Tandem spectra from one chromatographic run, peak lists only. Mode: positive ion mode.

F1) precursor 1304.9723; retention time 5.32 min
strong (>30%): 701.9626 703.9623
medium (5-30%): 683.9509 685.9426 702.9695 704.9551 711.9564 713.9554 1304.9797

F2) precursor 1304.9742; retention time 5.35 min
strong (>30%): 701.9617 703.9576
medium (5-30%): 683.9538 685.9437 702.9633 704.9557 711.9587 713.9542 1304.9766
weak (<5%): 681.9487 712.9644

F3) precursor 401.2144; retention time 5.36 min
strong (>30%): 115.9602 401.2148
medium (5-30%): 72.9344 74.9323 119.9540 121.9574 123.9537 133.9705 141.9652 151.9774 165.9630 229.9214 245.9419 287.9476 311.9510 316.9836 331.9584 373.9651

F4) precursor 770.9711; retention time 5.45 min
strong (>30%): 602.0249 685.9562 687.9572 729.9481 747.9556
medium (5-30%): 540.0048 622.0303 686.9667 688.9630 689.9484 690.9533 731.9412 732.9532 733.9411 748.9476 749.9580 750.9471 751.9537

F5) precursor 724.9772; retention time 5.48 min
strong (>30%): 701.9615 703.9577
medium (5-30%): 582.0181 681.9556 683.9548 684.9633 685.9443 702.9673 704.9727 711.9525 713.9564
weak (<5%): 639.9469 712.9645 714.9692

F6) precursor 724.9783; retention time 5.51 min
strong (>30%): 683.9515 701.9612 703.9562
medium (5-30%): 582.0226 602.0140 681.9557 685.9539 702.9682 704.9778 711.9558 713.9519
weak (<5%): 333.9465 619.8981 619.9459 637.9487 663.9354 712.9756 714.9719

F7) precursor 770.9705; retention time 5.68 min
strong (>30%): 685.9561 687.9554 729.9456 747.9568
medium (5-30%): 164.9896 540.0087 602.0220 622.0279 665.9473 686.9672 688.9568 689.9536 730.9521 731.9460 732.9440 733.9236 749.9533 751.9550

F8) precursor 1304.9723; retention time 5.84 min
strong (>30%): 701.9633 703.9609
medium (5-30%): 683.9548 685.9564 702.9654 704.9531 711.9537 713.9583 1304.9733
weak (<5%): 712.9639

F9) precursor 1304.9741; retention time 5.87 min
strong (>30%): 701.9621 703.9631
medium (5-30%): 683.9526 685.9488 702.9662 704.9666 711.9570 713.9576 1304.9712
weak (<5%): 684.9576 712.9531

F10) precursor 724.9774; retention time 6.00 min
strong (>30%): 683.9553 701.9614 703.9600
medium (5-30%): 582.0223 602.0235 681.9518 685.9448 702.9671 704.9618 711.9526 713.9560 724.9742
weak (<5%): 639.9653 684.9578 712.9586 721.9040

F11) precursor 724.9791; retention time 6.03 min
strong (>30%): 701.9607 703.9592
medium (5-30%): 582.0139 602.0218 683.9528 684.9622 685.9488 702.9601 711.9498 713.9562
weak (<5%): 123.9522 637.9638 639.9351 663.9357 681.9608 704.9694 712.9517 724.9691

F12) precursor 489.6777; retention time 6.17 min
strong (>30%): 268.0971 314.0862 328.1017 333.1125 342.1173
medium (5-30%): 269.1013 305.0818 316.0858 319.0965 329.1046 334.1025 343.1203 388.1071 489.6776
weak (<5%): 298.0759 370.0956

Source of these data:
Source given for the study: food metagenome
MS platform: maXis
Preparation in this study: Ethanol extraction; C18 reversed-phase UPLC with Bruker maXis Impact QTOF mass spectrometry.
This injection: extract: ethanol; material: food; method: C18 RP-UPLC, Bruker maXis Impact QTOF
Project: ONR - Human Diet - QTOF
